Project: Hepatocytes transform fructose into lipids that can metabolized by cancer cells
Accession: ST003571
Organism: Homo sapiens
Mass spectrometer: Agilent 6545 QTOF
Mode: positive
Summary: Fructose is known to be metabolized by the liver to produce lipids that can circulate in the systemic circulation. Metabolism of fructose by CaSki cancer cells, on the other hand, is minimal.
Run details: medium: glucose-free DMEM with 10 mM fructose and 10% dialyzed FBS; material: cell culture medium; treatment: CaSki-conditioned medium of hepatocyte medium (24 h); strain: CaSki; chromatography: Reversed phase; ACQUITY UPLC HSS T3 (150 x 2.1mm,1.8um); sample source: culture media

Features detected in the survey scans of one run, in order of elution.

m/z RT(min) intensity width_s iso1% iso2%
1526.4 24.06 3.2e2 4 110 -
788.5 24.07 2.9e2 6 - -
719.6 24.08 6.5e2 4 48 -
516.4 24.11 3.6e2 4 - -
573.4 24.12 2.7e2 5 - -
239.2 24.17 3.4e2 4 - -
1600.4 24.17 2.7e2 3 136 -
792.6 24.19 3.7e2 11 - -
952.6 24.22 2.5e2 7 - -
672.4 24.26 3.9e2 75 - -
852.8 24.27 4.7e2 5 - -
988.9 24.27 3.0e2 2 - -
962.9 24.28 4.4e2 3 75 -
853.8 24.28 4.2e2 2 - -
717.6 24.28 3.9e2 5 - -
922.9 24.29 4.7e2 3 - -
257.2 24.34 2.9e2 4 - -
832.5 24.34 2.6e2 4 - -
473.4 24.36 3.1e2 6 - -
678.5 24.36 2.5e2 4 - -
765.6 24.41 5.7e2 141 - -
663.5 24.41 2.7e2 3 - -
516.4 24.41 4.2e2 6 - -
526.4 24.42 2.7e2 4 - -
980.6 24.43 2.8e2 4 - -
788.5 24.45 4.2e2 6 - -
482.4 24.45 2.9e2 5 - -
590.4 24.47 2.5e2 3 - -
1294.1 24.48 4.5e2 3 123 -
1268.1 24.49 3.8e2 3 104 -
678.5 24.49 2.8e2 3 - -
257.2 24.51 3.0e2 6 - -
880.7 24.51 2.3e2 4 - -
976.9 24.51 2.9e2 3 - -
849.5 24.53 3.3e2 3 - -
722.5 24.53 3.1e2 4 - -
906.8 24.55 3.8e2 4 - -
227.2 24.55 3.1e2 5 - -
864.5 24.56 2.8e2 13 - -
908.6 24.56 2.5e2 2 - -
700.4 24.61 4.0e2 25 - -
227.2 24.61 3.1e2 2 - -
482.4 24.61 3.6e2 4 - -
371.2 24.62 3.6e2 5 - -
788.5 24.63 3.4e2 4 - -
980.6 24.63 3.1e2 6 - -
820.5 24.66 2.7e2 4 - -
678.5 24.67 3.4e2 6 - -
788.5 24.69 3.3e2 3 - -
952.6 24.71 2.9e2 4 - -
849.5 24.77 2.9e2 7 - -
908.6 24.77 2.8e2 7 - -
482.4 24.80 4.7e2 34 - -
694.7 24.80 3.2e2 4 - -
673.6 24.80 6.5e2 4 53 -
695.7 24.80 3.5e2 3 - -
257.2 24.81 3.8e2 7 - -
386.4 24.81 3.7e2 3 - -
570.5 24.81 3.0e2 7 - -
175.1 24.83 3.8e2 5 - -
864.5 24.83 2.9e2 3 - -
656.4 24.84 3.3e2 5 - -
832.5 24.84 3.2e2 8 - -
1272.2 24.85 4.4e2 2 107 -
980.6 24.88 2.8e2 5 - -
761.5 24.90 4.0e2 9 - -
284.3 24.90 6.4e2 54 - -
722.5 24.90 3.1e2 7 - -
526.4 24.91 3.4e2 24 - -
936.6 24.92 4.5e2 143 - -
792.6 24.92 4.4e2 31 - -
530.4 24.97 3.0e2 6 - -
864.5 24.99 3.7e2 2 - -
227.2 25.01 5.5e2 27 - -
656.4 25.04 2.9e2 10 - -
239.2 25.05 6.2e2 5 - -
722.5 25.06 3.5e2 11 - -
862.9 25.07 6.6e2 6 53 -
820.5 25.08 3.5e2 7 - -
257.2 25.09 3.3e2 6 - -
502.4 25.10 6.4e2 25 - -
661.5 25.10 2.7e2 3 - -
700.4 25.11 2.8e2 5 - -
1024.6 25.11 2.5e2 5 - -
908.6 25.12 3.5e2 25 - -
836.6 25.12 3.1e2 8 - -
488.4 25.13 4.5e2 58 - -
370.4 25.13 3.5e2 4 - -
744.5 25.14 2.8e2 2 - -
239.2 25.15 5.6e2 7 - -
700.4 25.21 3.2e2 5 - -
980.6 25.22 3.7e2 25 - -
805.5 25.22 3.6e2 7 - -
239.2 25.23 5.8e2 3 - -
678.5 25.24 2.8e2 3 - -
952.6 25.25 2.5e2 3 - -
656.4 25.29 2.8e2 5 - -
239.2 25.30 5.8e2 24 - -
788.5 25.31 2.8e2 2 - -
761.5 25.31 2.7e2 3 - -
